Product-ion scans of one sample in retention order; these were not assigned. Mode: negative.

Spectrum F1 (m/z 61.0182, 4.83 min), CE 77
{"peaks": [[61.018, 999]]}

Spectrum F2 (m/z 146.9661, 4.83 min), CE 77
{"peaks": [[45.994, 48], [61.988, 999]]}

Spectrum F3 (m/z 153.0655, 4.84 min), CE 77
{"peaks": [[48.049, 406], [94.054, 538], [96.871, 426], [109.076, 702], [153.066, 999]]}

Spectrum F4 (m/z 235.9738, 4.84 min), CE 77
{"peaks": [[59.014, 999], [177.094, 169], [192.117, 129], [224.259, 117]]}

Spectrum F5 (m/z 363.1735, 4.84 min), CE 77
{"peaks": [[72.009, 114], [81.042, 68], [99.034, 61], [153.065, 300], [170.092, 999]]}

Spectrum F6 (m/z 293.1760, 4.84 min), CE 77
{"peaks": [[71.014, 69], [192.115, 48], [220.147, 549], [221.155, 999], [236.106, 722], [293.179, 42]]}

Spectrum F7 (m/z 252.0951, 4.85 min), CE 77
{"peaks": [[72.009, 104], [153.066, 426], [170.092, 999], [219.088, 50]]}

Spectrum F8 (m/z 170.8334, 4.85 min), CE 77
{"peaks": [[58.061, 128], [72.009, 182], [73.013, 201], [81.001, 153], [153.066, 240], [154.069, 999], [163.823, 146], [170.833, 727]]}

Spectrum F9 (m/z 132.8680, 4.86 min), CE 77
{"peaks": [[86.010, 15], [91.776, 16], [109.358, 15], [132.868, 999]]}

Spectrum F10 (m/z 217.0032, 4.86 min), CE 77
{"peaks": [[59.014, 999], [61.160, 59], [79.762, 66], [100.674, 68], [110.730, 56], [132.009, 68], [141.780, 57], [154.521, 52], [174.993, 326]]}

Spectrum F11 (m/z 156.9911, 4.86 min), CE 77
{"peaks": [[59.014, 999], [134.959, 103]]}

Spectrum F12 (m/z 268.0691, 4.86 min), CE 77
{"peaks": [[59.047, 196], [153.066, 500], [170.092, 999], [224.756, 166]]}

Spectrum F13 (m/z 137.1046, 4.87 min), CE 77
{"peaks": [[90.096, 9], [137.105, 999]]}

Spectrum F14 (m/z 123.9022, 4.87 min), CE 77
{"peaks": [[48.490, 70], [69.037, 85], [85.303, 72], [98.694, 75], [123.902, 999]]}

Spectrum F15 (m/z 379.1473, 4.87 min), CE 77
{"peaks": [[61.430, 100], [94.653, 102], [133.078, 103], [153.066, 414], [170.092, 999], [327.568, 98]]}

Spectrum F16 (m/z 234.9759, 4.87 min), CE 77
{"peaks": [[59.014, 999], [74.603, 185], [122.685, 196], [140.560, 221], [223.398, 231]]}

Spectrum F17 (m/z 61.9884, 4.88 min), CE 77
{"peaks": [[45.994, 67], [61.988, 999]]}

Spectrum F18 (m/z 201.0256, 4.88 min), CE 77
{"peaks": [[59.014, 999], [157.035, 43], [201.026, 56]]}

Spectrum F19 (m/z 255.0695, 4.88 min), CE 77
{"peaks": [[61.988, 999]]}

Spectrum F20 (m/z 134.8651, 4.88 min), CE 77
{"peaks": [[49.059, 17], [95.029, 19], [130.010, 17], [134.866, 999]]}

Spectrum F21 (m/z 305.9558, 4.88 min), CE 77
{"peaks": [[72.009, 884], [152.971, 434], [153.065, 575], [154.851, 406], [170.092, 999], [260.180, 321], [269.977, 724]]}

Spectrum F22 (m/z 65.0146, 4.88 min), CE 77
{"peaks": [[59.416, 54], [65.015, 999]]}

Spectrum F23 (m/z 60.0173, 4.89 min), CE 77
{"peaks": [[60.017, 999]]}

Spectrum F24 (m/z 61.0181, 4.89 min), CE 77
{"peaks": [[61.018, 999]]}

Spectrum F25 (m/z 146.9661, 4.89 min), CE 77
{"peaks": [[45.994, 41], [61.988, 999]]}

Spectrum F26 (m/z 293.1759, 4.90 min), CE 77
{"peaks": [[71.014, 55], [192.116, 73], [220.147, 517], [221.155, 999], [221.182, 45], [236.106, 680]]}

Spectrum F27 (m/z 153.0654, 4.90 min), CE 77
{"peaks": [[40.019, 150], [40.806, 117], [42.761, 114], [59.308, 125], [68.674, 161], [71.397, 125], [109.076, 624], [153.065, 999]]}

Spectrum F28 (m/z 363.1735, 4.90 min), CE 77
{"peaks": [[72.009, 119], [153.066, 457], [170.092, 999]]}

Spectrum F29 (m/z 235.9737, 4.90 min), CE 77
{"peaks": [[50.636, 121], [53.346, 126], [53.855, 127], [59.014, 999], [59.855, 126], [69.650, 126], [75.735, 136], [78.732, 122], [161.340, 162], [205.857, 132]]}

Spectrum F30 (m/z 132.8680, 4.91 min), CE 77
{"peaks": [[43.144, 17], [68.129, 16], [69.888, 17], [132.868, 999]]}

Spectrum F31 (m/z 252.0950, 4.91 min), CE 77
{"peaks": [[72.009, 175], [134.047, 43], [153.066, 485], [170.092, 999], [222.874, 42]]}

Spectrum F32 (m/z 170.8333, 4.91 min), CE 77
{"peaks": [[72.009, 165], [73.013, 239], [80.913, 68], [84.986, 75], [109.076, 68], [153.066, 199], [154.069, 999], [170.834, 216]]}

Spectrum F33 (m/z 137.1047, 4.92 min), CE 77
{"peaks": [[80.965, 5], [90.096, 6], [137.105, 999]]}

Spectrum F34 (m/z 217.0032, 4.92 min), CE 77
{"peaks": [[59.014, 999], [113.003, 51], [174.993, 196], [217.004, 71]]}

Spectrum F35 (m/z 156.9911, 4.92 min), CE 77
{"peaks": [[59.014, 999], [60.914, 109], [94.949, 111], [134.104, 104]]}

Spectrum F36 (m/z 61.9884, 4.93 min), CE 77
{"peaks": [[45.994, 64], [61.988, 999]]}

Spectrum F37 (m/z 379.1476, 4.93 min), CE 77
{"peaks": [[77.104, 50], [79.021, 54], [109.993, 66], [153.066, 480], [170.092, 999]]}

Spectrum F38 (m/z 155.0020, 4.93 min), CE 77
{"peaks": [[53.167, 913], [56.215, 900], [138.269, 999]]}

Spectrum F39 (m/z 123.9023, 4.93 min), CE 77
{"peaks": [[41.004, 71], [61.758, 58], [68.760, 70], [104.064, 73], [123.902, 999]]}

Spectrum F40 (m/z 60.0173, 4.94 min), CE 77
{"peaks": [[60.017, 999]]}

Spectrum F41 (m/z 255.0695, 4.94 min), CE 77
{"peaks": [[61.988, 999]]}

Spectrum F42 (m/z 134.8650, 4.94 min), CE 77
{"peaks": [[44.948, 18], [52.961, 20], [134.866, 999]]}

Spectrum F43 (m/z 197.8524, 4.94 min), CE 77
{"peaks": [[61.988, 999], [69.418, 122], [82.417, 107], [89.103, 99], [111.659, 114], [190.211, 114], [193.393, 126]]}

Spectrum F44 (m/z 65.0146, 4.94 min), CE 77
{"peaks": [[48.520, 49], [65.015, 999]]}

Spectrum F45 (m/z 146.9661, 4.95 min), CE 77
{"peaks": [[61.988, 999]]}

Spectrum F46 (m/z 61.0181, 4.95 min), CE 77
{"peaks": [[61.018, 999]]}

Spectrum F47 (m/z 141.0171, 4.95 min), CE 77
{"peaks": [[59.014, 999]]}

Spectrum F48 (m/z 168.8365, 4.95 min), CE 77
{"peaks": [[71.954, 41], [72.009, 402], [96.072, 56], [108.073, 133], [152.062, 999], [155.036, 47], [168.837, 168]]}

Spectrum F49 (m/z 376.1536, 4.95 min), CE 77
{"peaks": [[52.777, 906], [73.371, 865], [81.003, 999], [94.004, 941], [170.093, 890]]}

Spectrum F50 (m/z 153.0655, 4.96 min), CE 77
{"peaks": [[40.019, 230], [99.891, 133], [109.076, 999], [153.066, 759]]}

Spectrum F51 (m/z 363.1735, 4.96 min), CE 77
{"peaks": [[72.009, 109], [153.065, 370], [170.092, 999]]}

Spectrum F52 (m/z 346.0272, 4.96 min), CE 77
{"peaks": [[61.989, 999], [83.939, 401], [95.031, 460], [137.104, 573], [170.092, 607], [192.238, 434], [192.994, 462], [257.290, 480], [266.100, 483], [328.833, 397]]}

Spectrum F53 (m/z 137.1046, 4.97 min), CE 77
{"peaks": [[46.002, 5], [90.096, 5], [137.105, 999]]}

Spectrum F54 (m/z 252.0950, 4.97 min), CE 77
{"peaks": [[59.014, 65], [72.009, 134], [153.065, 513], [170.092, 999]]}

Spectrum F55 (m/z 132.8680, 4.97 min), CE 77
{"peaks": [[79.025, 19], [87.073, 24], [95.028, 18], [132.868, 999]]}

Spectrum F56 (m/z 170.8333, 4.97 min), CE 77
{"peaks": [[72.009, 207], [73.006, 58], [73.013, 250], [97.076, 62], [109.076, 74], [110.079, 74], [153.065, 193], [154.069, 999], [170.833, 215]]}

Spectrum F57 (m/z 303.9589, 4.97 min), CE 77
{"peaks": [[72.009, 999], [153.065, 396], [170.093, 879], [267.983, 810], [303.958, 262]]}

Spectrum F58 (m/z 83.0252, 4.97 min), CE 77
{"peaks": [[41.015, 380], [83.025, 999]]}

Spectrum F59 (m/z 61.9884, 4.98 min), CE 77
{"peaks": [[45.994, 67], [61.988, 999]]}

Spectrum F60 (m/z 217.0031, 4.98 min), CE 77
{"peaks": [[52.071, 51], [59.014, 999], [70.097, 48], [174.993, 294], [217.003, 91]]}

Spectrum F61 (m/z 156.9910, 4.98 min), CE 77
{"peaks": [[50.735, 103], [52.664, 97], [55.604, 95], [59.014, 999], [63.177, 97]]}

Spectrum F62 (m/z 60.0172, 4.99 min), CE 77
{"peaks": [[59.014, 5], [60.017, 999]]}

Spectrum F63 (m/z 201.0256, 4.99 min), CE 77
{"peaks": [[59.014, 999], [157.037, 60], [201.026, 59]]}

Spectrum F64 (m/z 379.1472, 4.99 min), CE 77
{"peaks": [[72.009, 150], [72.080, 54], [153.066, 497], [170.092, 999]]}

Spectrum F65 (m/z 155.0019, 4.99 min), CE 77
{"peaks": [[51.008, 886], [53.002, 881], [57.035, 791], [74.898, 837], [81.936, 852], [100.930, 870], [103.069, 806], [112.918, 857], [137.840, 999], [151.057, 907]]}

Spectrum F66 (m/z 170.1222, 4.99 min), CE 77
{"peaks": [[72.009, 431], [97.076, 75], [109.076, 125], [153.066, 999]]}

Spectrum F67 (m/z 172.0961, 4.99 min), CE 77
{"peaks": [[100.013, 316], [143.011, 286], [155.070, 999], [172.098, 512]]}

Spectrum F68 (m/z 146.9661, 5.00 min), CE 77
{"peaks": [[61.988, 999]]}

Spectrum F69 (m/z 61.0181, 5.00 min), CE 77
{"peaks": [[61.018, 999]]}

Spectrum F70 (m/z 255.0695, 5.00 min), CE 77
{"peaks": [[61.988, 999]]}

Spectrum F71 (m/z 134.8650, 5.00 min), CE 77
{"peaks": [[41.966, 21], [55.978, 19], [85.048, 19], [134.866, 999]]}

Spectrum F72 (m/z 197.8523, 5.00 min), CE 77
{"peaks": [[46.787, 81], [61.988, 999], [79.508, 71], [81.716, 76], [91.493, 76], [156.275, 67]]}

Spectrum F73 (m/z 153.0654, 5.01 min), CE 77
{"peaks": [[40.235, 200], [44.716, 194], [109.075, 964], [117.775, 182], [153.065, 999]]}

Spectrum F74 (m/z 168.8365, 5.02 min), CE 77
{"peaks": [[72.009, 417], [96.072, 92], [108.073, 171], [152.062, 999], [168.837, 218]]}

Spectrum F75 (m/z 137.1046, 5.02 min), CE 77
{"peaks": [[90.096, 7], [137.105, 999]]}

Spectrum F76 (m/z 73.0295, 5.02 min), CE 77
{"peaks": [[53.571, 28], [73.030, 999]]}

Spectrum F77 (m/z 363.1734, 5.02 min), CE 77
{"peaks": [[72.009, 112], [153.065, 524], [170.092, 999]]}

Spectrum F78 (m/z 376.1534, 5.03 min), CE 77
{"peaks": [[55.957, 922], [80.051, 902], [192.977, 948], [254.896, 999], [369.685, 987]]}

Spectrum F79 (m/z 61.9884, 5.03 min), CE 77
{"peaks": [[45.994, 70], [61.988, 999]]}

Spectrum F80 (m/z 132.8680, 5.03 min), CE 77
{"peaks": [[53.988, 20], [65.120, 20], [70.952, 19], [119.559, 20], [132.868, 999]]}

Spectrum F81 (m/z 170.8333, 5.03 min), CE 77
{"peaks": [[72.009, 244], [73.013, 392], [109.076, 154], [110.079, 116], [124.012, 80], [130.853, 75], [153.066, 171], [154.069, 999], [162.090, 84], [170.835, 393]]}

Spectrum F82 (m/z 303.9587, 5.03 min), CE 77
{"peaks": [[72.009, 979], [100.866, 257], [133.925, 285], [153.066, 362], [169.899, 282], [170.092, 999], [176.140, 264], [267.982, 612]]}

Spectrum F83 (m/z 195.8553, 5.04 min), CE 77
{"peaks": [[54.854, 90], [56.165, 89], [59.324, 90], [61.988, 999]]}

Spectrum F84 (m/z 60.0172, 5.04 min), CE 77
{"peaks": [[60.017, 999]]}

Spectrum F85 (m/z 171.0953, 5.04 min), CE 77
{"peaks": [[72.009, 195], [73.013, 267], [153.066, 141], [154.069, 999], [171.095, 605]]}

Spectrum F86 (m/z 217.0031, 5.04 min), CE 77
{"peaks": [[59.014, 999], [174.993, 280], [178.830, 45], [217.002, 62]]}

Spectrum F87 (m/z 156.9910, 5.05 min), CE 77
{"peaks": [[50.978, 103], [59.014, 999], [90.419, 105], [94.251, 99]]}

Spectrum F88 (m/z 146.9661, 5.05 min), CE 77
{"peaks": [[45.994, 41], [61.988, 999]]}

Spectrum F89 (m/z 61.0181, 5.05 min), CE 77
{"peaks": [[54.071, 6], [61.018, 999]]}

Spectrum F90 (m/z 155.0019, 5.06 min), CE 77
{"peaks": [[50.269, 862], [90.470, 863], [95.538, 999]]}

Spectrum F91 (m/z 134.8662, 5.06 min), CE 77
{"peaks": [[61.030, 20], [81.033, 21], [134.866, 999]]}

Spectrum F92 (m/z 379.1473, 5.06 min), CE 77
{"peaks": [[52.017, 125], [72.009, 133], [82.957, 130], [153.066, 442], [170.092, 999], [225.747, 135]]}

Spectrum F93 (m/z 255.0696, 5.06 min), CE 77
{"peaks": [[61.988, 999], [229.270, 43]]}

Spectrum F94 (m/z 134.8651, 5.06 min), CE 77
{"peaks": [[51.256, 18], [61.906, 21], [75.858, 21], [102.781, 21], [134.866, 999]]}

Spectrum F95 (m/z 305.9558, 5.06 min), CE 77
{"peaks": [[72.009, 999], [153.066, 565], [170.092, 955], [172.904, 215], [267.980, 267], [269.978, 724]]}

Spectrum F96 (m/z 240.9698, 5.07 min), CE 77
{"peaks": [[54.418, 113], [59.014, 999], [62.863, 132], [111.200, 124], [146.823, 119], [184.555, 120], [185.612, 131]]}

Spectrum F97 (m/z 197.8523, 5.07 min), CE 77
{"peaks": [[61.988, 999], [78.155, 46], [83.742, 46], [86.832, 45], [116.247, 43], [117.533, 45], [126.990, 42], [140.407, 41]]}

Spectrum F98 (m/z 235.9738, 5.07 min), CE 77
{"peaks": [[59.014, 999], [137.101, 110], [177.093, 122]]}

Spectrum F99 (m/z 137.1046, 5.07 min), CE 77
{"peaks": [[46.002, 6], [90.096, 6], [137.105, 999]]}

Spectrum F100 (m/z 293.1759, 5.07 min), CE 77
{"peaks": [[71.014, 58], [192.116, 104], [220.147, 447], [221.155, 999], [236.106, 627], [236.134, 53], [248.288, 41], [293.178, 62]]}

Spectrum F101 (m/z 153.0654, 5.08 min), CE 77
{"peaks": [[72.624, 262], [79.389, 299], [109.076, 722], [153.066, 999]]}

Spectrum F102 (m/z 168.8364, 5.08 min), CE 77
{"peaks": [[70.091, 101], [71.898, 103], [72.009, 457], [152.062, 999], [168.836, 428]]}

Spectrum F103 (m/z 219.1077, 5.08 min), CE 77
{"peaks": [[50.878, 67], [59.014, 110], [62.611, 56], [89.444, 64], [125.429, 62], [137.105, 999], [177.579, 53], [194.807, 70]]}

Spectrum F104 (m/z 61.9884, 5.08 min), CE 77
{"peaks": [[45.994, 64], [61.988, 999]]}

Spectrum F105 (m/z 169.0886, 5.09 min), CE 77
{"peaks": [[72.009, 478], [83.891, 116], [152.062, 999], [154.061, 142], [169.089, 485]]}

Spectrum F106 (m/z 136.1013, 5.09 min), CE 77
{"peaks": [[43.647, 39], [47.791, 49], [53.639, 42], [60.436, 43], [110.520, 49], [123.958, 44], [136.101, 999]]}

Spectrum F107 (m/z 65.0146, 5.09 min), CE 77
{"peaks": [[64.007, 63], [65.015, 999]]}

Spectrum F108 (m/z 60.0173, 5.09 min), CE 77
{"peaks": [[60.017, 999]]}

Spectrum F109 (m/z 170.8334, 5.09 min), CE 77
{"peaks": [[73.012, 160], [78.064, 111], [153.066, 185], [154.069, 630], [170.834, 999]]}

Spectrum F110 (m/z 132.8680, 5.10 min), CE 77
{"peaks": [[45.239, 21], [49.137, 17], [52.572, 15], [53.674, 17], [54.757, 17], [58.364, 22], [65.130, 16], [95.213, 18], [121.426, 18], [132.868, 999]]}

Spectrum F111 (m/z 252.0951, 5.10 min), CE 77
{"peaks": [[72.009, 136], [153.065, 564], [170.092, 999], [177.913, 81], [187.118, 89]]}

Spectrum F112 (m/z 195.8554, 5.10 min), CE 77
{"peaks": [[61.989, 999], [108.044, 46], [177.081, 49], [195.854, 54]]}

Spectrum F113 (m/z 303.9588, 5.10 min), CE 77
{"peaks": [[72.009, 740], [112.124, 362], [153.066, 467], [169.900, 380], [170.093, 999], [196.082, 298], [267.984, 703]]}

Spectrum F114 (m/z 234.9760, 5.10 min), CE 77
{"peaks": [[55.143, 145], [59.014, 999], [100.307, 154], [131.222, 174], [137.104, 940]]}

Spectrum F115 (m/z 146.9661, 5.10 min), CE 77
{"peaks": [[61.988, 999]]}

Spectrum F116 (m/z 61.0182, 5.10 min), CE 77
{"peaks": [[61.018, 999]]}

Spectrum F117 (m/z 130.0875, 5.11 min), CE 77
{"peaks": [[84.082, 8], [130.088, 999]]}

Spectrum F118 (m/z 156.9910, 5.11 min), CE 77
{"peaks": [[59.014, 999], [111.466, 108], [143.718, 86]]}

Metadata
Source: Escherichia coli
MS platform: Thermo Orbitrap Exploris 240
Material: bacterial cell pellet
Treatment: untreated growth control
Strain: clinical isolate
Time: 4 h
Dataset: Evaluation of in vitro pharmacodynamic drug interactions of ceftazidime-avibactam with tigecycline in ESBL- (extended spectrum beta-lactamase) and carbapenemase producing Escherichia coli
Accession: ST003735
